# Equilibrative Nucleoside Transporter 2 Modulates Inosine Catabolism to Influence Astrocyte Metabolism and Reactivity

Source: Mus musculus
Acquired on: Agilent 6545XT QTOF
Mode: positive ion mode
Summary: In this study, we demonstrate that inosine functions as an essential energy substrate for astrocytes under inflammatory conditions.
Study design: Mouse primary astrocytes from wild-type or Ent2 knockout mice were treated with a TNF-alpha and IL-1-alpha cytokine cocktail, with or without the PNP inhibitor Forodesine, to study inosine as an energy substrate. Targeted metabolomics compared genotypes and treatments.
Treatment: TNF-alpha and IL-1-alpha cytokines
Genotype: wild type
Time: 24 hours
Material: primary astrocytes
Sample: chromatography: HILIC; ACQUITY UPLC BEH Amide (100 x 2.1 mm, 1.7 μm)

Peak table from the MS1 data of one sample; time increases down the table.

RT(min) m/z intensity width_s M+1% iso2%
7.80 152.070 2.7e2 7 - -
7.83 218.185 3.8e2 45 - -
7.84 155.069 2.9e2 5 - -
7.85 91.054 3.8e2 4 - -
7.86 229.155 3.7e2 4 - -
7.87 132.076 3.1e2 5 - -
7.87 99.099 2.9e2 7 - -
7.87 165.054 2.8e2 5 - -
7.88 957.180 2.9e2 4 - -
7.89 130.142 6.3e2 59 - -
7.89 251.981 3.6e2 12 - -
7.89 359.123 3.3e2 34 - -
7.89 84.045 3.0e2 4 - -
7.90 153.138 5.1e2 22 - -
7.90 111.080 4.3e2 4 - -
7.91 100.076 2.8e2 3 - -
7.93 1074.331 4.2e2 5 - -
7.94 55.054 4.0e2 9 - -
7.94 128.070 3.4e2 6 - -
7.94 113.115 3.1e2 8 - -
7.95 782.966 3.1e2 5 - -
7.95 155.070 2.9e2 8 - -
7.96 143.154 4.0e2 27 - -
7.96 125.071 3.3e2 13 - -
7.97 714.894 1.3e3 18 - -
7.97 132.076 3.0e2 6 - -
7.98 206.653 7.4e2 14 - -
7.98 857.872 3.7e2 5 - -
7.99 152.070 2.7e2 7 - -
8.00 109.064 4.1e2 13 - -
8.00 129.102 3.7e2 4 - -
8.00 156.148 3.4e2 9 - -
8.02 661.439 4.7e2 4 - -
8.02 107.086 2.9e2 7 - -
8.02 251.981 2.7e2 7 - -
8.04 857.471 1.4e3 22 - -
8.04 714.560 1.3e3 17 48 -
8.04 1071.960 5.6e2 23 - -
8.04 111.080 5.1e2 22 - -
8.04 957.627 3.4e2 12 - -
